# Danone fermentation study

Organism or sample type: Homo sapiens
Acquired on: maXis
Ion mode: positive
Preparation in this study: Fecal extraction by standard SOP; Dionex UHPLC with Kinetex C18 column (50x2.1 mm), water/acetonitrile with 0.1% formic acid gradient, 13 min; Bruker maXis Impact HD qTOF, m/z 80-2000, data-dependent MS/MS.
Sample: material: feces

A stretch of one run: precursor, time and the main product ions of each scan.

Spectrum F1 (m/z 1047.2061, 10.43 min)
[m/z 87.044; height 14 / m/z 1018.707; height 4 / m/z 1019.219; height 3 / m/z 1023.699; height 5 / m/z 1024.202; height 7 / m/z 1025.203; height 3 / m/z 1044.223; height 12 / m/z 1044.731; height 17 / m/z 1045.237; height 15 / m/z 1047.212; height 100]

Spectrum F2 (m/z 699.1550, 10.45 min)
[m/z 81.031; height 20 / m/z 87.046; height 35 / m/z 117.092; height 25 / m/z 302.708; height 20 / m/z 559.509; height 32 / m/z 560.519; height 22 / m/z 621.419; height 23 / m/z 696.136; height 100 / m/z 696.473; height 61 / m/z 696.805; height 35]

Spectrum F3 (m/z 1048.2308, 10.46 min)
[m/z 87.043; height 9 / m/z 1023.700; height 6 / m/z 1024.204; height 6 / m/z 1044.234; height 8 / m/z 1044.728; height 15 / m/z 1045.252; height 13 / m/z 1045.746; height 10 / m/z 1046.253; height 9 / m/z 1046.706; height 87 / m/z 1048.229; height 100]

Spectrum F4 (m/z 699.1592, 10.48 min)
[m/z 87.045; height 78 / m/z 101.097; height 36 / m/z 247.832; height 36 / m/z 389.260; height 39 / m/z 496.332; height 35 / m/z 559.522; height 46 / m/z 679.465; height 41 / m/z 696.138; height 76 / m/z 696.475; height 100 / m/z 696.801; height 40]

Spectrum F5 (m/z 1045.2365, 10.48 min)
[m/z 81.032; height 20 / m/z 87.043; height 44 / m/z 117.091; height 24 / m/z 737.504; height 20 / m/z 795.538; height 30 / m/z 1023.708; height 26 / m/z 1024.704; height 41 / m/z 1041.775; height 29 / m/z 1042.250; height 29 / m/z 1045.248; height 100]

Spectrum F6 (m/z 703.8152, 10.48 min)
[m/z 87.044; height 40 / m/z 365.139; height 100 / m/z 389.254; height 20 / m/z 438.287; height 20 / m/z 447.293; height 20 / m/z 467.309; height 23 / m/z 505.338; height 19 / m/z 563.380; height 23 / m/z 679.463; height 18 / m/z 703.818; height 22]

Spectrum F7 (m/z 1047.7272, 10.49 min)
[m/z 87.044; height 4 / m/z 795.536; height 3 / m/z 853.583; height 3 / m/z 911.632; height 3 / m/z 1024.218; height 2 / m/z 1044.226; height 11 / m/z 1044.728; height 10 / m/z 1045.249; height 16 / m/z 1045.753; height 8 / m/z 1047.726; height 100]

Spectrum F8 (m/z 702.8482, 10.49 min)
[m/z 87.044; height 89 / m/z 117.093; height 65 / m/z 267.179; height 57 / m/z 305.870; height 44 / m/z 365.139; height 100 / m/z 447.298; height 60 / m/z 467.312; height 58 / m/z 563.375; height 53 / m/z 621.420; height 45 / m/z 679.457; height 65]

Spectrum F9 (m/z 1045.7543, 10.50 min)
[m/z 87.045; height 48 / m/z 117.090; height 27 / m/z 175.131; height 28 / m/z 795.553; height 27 / m/z 853.591; height 26 / m/z 1023.685; height 32 / m/z 1024.210; height 23 / m/z 1024.697; height 27 / m/z 1044.224; height 99 / m/z 1045.759; height 100]

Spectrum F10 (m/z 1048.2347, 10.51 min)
[m/z 87.043; height 6 / m/z 679.462; height 5 / m/z 680.468; height 3 / m/z 1044.231; height 6 / m/z 1044.726; height 6 / m/z 1045.244; height 9 / m/z 1045.749; height 13 / m/z 1046.257; height 8 / m/z 1046.707; height 37 / m/z 1048.231; height 100]

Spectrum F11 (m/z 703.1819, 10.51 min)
[m/z 99.081; height 51 / m/z 247.829; height 45 / m/z 305.872; height 50 / m/z 325.224; height 45 / m/z 365.137; height 100 / m/z 389.250; height 51 / m/z 438.288; height 42 / m/z 447.297; height 67 / m/z 467.313; height 48 / m/z 505.333; height 42]

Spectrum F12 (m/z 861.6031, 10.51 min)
[m/z 583.393; height 7 / m/z 803.240; height 11 / m/z 803.558; height 10 / m/z 857.670; height 37 / m/z 858.676; height 23 / m/z 859.276; height 15 / m/z 859.610; height 32 / m/z 859.685; height 8 / m/z 859.944; height 20 / m/z 861.603; height 100]

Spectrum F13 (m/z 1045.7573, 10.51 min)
[m/z 87.045; height 14 / m/z 621.419; height 13 / m/z 679.480; height 17 / m/z 737.500; height 21 / m/z 795.543; height 19 / m/z 1023.694; height 15 / m/z 1024.195; height 18 / m/z 1041.750; height 19 / m/z 1044.230; height 48 / m/z 1045.757; height 100]

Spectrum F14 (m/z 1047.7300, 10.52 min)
[m/z 87.045; height 3 / m/z 679.463; height 3 / m/z 737.501; height 3 / m/z 795.540; height 4 / m/z 969.667; height 3 / m/z 1044.224; height 4 / m/z 1044.732; height 4 / m/z 1045.253; height 9 / m/z 1045.756; height 13 / m/z 1047.726; height 100]

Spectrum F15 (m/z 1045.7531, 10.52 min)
[m/z 87.045; height 48 / m/z 99.079; height 30 / m/z 175.130; height 23 / m/z 505.339; height 29 / m/z 563.373; height 30 / m/z 679.459; height 38 / m/z 737.508; height 42 / m/z 853.592; height 35 / m/z 1044.236; height 63 / m/z 1045.753; height 100]

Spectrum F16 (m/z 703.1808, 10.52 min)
[m/z 87.044; height 67 / m/z 117.092; height 91 / m/z 365.136; height 100 / m/z 389.252; height 85 / m/z 438.291; height 86 / m/z 447.294; height 68 / m/z 467.309; height 90 / m/z 505.337; height 87 / m/z 621.418; height 73 / m/z 679.459; height 92]

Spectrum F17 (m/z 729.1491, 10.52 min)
[m/z 685.437; height 82 / m/z 686.432; height 34 / m/z 706.154; height 78 / m/z 706.487; height 100 / m/z 706.828; height 49 / m/z 707.153; height 34 / m/z 725.484; height 14 / m/z 725.597; height 12 / m/z 726.604; height 16 / m/z 727.476; height 47]

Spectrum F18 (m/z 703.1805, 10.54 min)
[m/z 99.081; height 34 / m/z 117.089; height 41 / m/z 365.138; height 100 / m/z 409.267; height 36 / m/z 438.289; height 42 / m/z 447.292; height 49 / m/z 467.310; height 50 / m/z 505.336; height 53 / m/z 621.420; height 38 / m/z 679.463; height 64]

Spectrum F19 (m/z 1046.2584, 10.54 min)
[m/z 87.045; height 57 / m/z 505.341; height 63 / m/z 679.450; height 57 / m/z 737.513; height 80 / m/z 795.545; height 88 / m/z 853.578; height 71 / m/z 1023.706; height 57 / m/z 1044.225; height 62 / m/z 1044.729; height 73 / m/z 1046.257; height 100]

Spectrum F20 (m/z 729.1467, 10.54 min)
[m/z 685.436; height 50 / m/z 686.438; height 41 / m/z 706.156; height 100 / m/z 706.485; height 93 / m/z 706.825; height 68 / m/z 707.150; height 16 / m/z 725.161; height 14 / m/z 725.601; height 20 / m/z 725.823; height 16 / m/z 727.476; height 54]

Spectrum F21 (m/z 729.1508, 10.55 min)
[m/z 685.436; height 71 / m/z 686.441; height 33 / m/z 687.449; height 11 / m/z 706.155; height 95 / m/z 706.484; height 100 / m/z 706.818; height 75 / m/z 707.155; height 30 / m/z 725.491; height 20 / m/z 726.159; height 13 / m/z 727.481; height 44]

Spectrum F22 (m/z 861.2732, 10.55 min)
[m/z 438.296; height 6 / m/z 583.396; height 8 / m/z 802.900; height 8 / m/z 803.217; height 9 / m/z 854.589; height 5 / m/z 857.670; height 17 / m/z 858.678; height 9 / m/z 859.284; height 11 / m/z 859.620; height 21 / m/z 861.266; height 100]

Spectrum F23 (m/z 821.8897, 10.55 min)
[m/z 87.045; height 33 / m/z 802.900; height 34 / m/z 803.219; height 28 / m/z 803.887; height 21 / m/z 818.906; height 15 / m/z 819.247; height 15 / m/z 819.558; height 16 / m/z 819.908; height 40 / m/z 820.232; height 44 / m/z 821.893; height 100]

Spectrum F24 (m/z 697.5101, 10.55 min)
[m/z 117.093; height 100 / m/z 175.134; height 84 / m/z 247.830; height 88 / m/z 351.226; height 81 / m/z 409.267; height 83 / m/z 438.287; height 90 / m/z 447.289; height 89 / m/z 505.337; height 75 / m/z 621.417; height 75 / m/z 679.457; height 76]

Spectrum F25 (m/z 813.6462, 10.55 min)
[m/z 99.080; height 7 / m/z 226.954; height 6 / m/z 284.265; height 8 / m/z 337.114; height 7 / m/z 547.355; height 6 / m/z 706.147; height 10 / m/z 811.536; height 6 / m/z 811.626; height 11 / m/z 812.091; height 8 / m/z 813.649; height 100]

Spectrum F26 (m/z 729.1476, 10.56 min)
[m/z 685.436; height 48 / m/z 686.441; height 29 / m/z 687.452; height 10 / m/z 706.150; height 74 / m/z 706.487; height 100 / m/z 706.819; height 41 / m/z 707.153; height 26 / m/z 725.490; height 19 / m/z 726.166; height 15 / m/z 727.469; height 28]

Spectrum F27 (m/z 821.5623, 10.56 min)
[m/z 87.044; height 20 / m/z 203.126; height 22 / m/z 706.485; height 18 / m/z 706.814; height 15 / m/z 802.897; height 48 / m/z 803.235; height 22 / m/z 803.558; height 29 / m/z 817.526; height 12 / m/z 819.910; height 22 / m/z 821.556; height 100]

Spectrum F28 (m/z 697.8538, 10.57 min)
[m/z 87.043; height 71 / m/z 267.176; height 82 / m/z 389.249; height 100 / m/z 409.270; height 91 / m/z 438.289; height 95 / m/z 447.292; height 85 / m/z 496.331; height 74 / m/z 505.342; height 68 / m/z 525.349; height 69 / m/z 563.381; height 68]

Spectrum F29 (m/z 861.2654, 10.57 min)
[m/z 803.222; height 6 / m/z 803.568; height 6 / m/z 803.900; height 5 / m/z 853.593; height 5 / m/z 857.674; height 12 / m/z 858.625; height 5 / m/z 858.677; height 11 / m/z 859.281; height 10 / m/z 859.615; height 25 / m/z 861.264; height 100]

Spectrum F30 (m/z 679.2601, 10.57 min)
[m/z 337.105; height 38 / m/z 338.109; height 10 / m/z 365.136; height 100 / m/z 366.143; height 27 / m/z 367.140; height 5 / m/z 677.418; height 14]
